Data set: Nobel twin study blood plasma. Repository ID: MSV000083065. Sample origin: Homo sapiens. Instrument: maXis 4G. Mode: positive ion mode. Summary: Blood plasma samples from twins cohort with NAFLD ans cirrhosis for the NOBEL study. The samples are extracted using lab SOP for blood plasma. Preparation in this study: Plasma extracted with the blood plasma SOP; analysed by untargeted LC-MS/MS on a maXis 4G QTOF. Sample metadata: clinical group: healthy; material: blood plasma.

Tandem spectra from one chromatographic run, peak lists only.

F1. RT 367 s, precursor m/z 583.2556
VERY STRONG [50-100%]: 583.2544
STRONG [20-50%]: 184.0731 297.1238
MEDIUM [5-20%]: 104.1071 298.1245 566.3185
WEAK [0-5%]: 182.0973 196.0987 225.0998 227.1147 299.1408 435.1796 567.3244 580.2794

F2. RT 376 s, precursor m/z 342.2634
VERY STRONG [50-100%]: 85.0269 342.2679
MEDIUM [5-20%]: 93.0718 135.1183 144.1080 155.0547 157.0844 180.1072 229.0756 240.2373 269.1485 285.2049 303.1179 322.1205

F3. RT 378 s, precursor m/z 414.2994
VERY STRONG [50-100%]: 414.2964
STRONG [20-50%]: 145.1004 157.1000
MEDIUM [5-20%]: 76.0366 121.0993 149.1327 173.1349 199.1541 215.1799 227.1767 333.0490 385.1298 392.6866 412.6863

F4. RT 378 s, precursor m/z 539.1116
VERY STRONG [50-100%]: 184.0743 539.1109
STRONG [20-50%]: 209.1178 251.1251 518.3254
MEDIUM [5-20%]: 104.1049 105.0786 413.0826 437.0728 480.0967 498.4899 519.3179 528.8068 537.1026

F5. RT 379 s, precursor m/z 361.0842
VERY STRONG [50-100%]: 275.0483 361.0850
MEDIUM [5-20%]: 145.0404 161.9997 260.0204 276.0502 277.0502 315.0840
WEAK [0-5%]: 163.0053 359.2170

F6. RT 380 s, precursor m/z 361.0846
VERY STRONG [50-100%]: 275.0512 361.0854
MEDIUM [5-20%]: 77.0077 89.9396 162.0032 163.1500 190.8890 218.1317 233.1160 244.1498 250.1909 278.0468 315.0841 319.1258

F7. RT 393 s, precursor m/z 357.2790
VERY STRONG [50-100%]: 357.2825
STRONG [20-50%]: 130.0839 161.1306 201.1655 251.1284 275.2032 339.2697
MEDIUM [5-20%]: 83.0830 119.0811 120.0888 149.1297 163.1482 215.1411 339.2352

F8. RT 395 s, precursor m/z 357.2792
VERY STRONG [50-100%]: 357.2822
STRONG [20-50%]: 135.1175 229.1607
MEDIUM [5-20%]: 117.0705 125.0331 137.0603 155.9903 173.1292 189.1623 195.1390 207.1368 327.2069 335.8433 355.6939

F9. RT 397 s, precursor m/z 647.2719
VERY STRONG [50-100%]: 299.1392 647.2691
STRONG [20-50%]: 300.1447
MEDIUM [5-20%]: 136.0749 162.0900 205.0983 212.1352 226.1069 239.1148 241.1001 255.1124 329.1461 441.1778 443.1796

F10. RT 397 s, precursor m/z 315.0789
VERY STRONG [50-100%]: 261.0338 315.0797
STRONG [20-50%]: 260.0221
MEDIUM [5-20%]: 80.9446 109.1023 188.0392 232.0289 233.0327 262.0375 287.0883
WEAK [0-5%]: 92.0561 129.0880 217.0464 220.0448

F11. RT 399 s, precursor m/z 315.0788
VERY STRONG [50-100%]: 232.0280 260.0254 261.0330 315.0804
MEDIUM [5-20%]: 97.9890 127.0739 143.0645 157.0155 179.1675 217.0473 227.1155 231.9459 249.0531 302.9420

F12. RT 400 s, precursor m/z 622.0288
VERY STRONG [50-100%]: 622.0280
MEDIUM [5-20%]: 227.9231 245.9320 246.9184 274.9376 290.9239 329.9578 331.9619 477.9763 540.0042 558.0200
WEAK [0-5%]: 229.9244 309.9519 393.9587
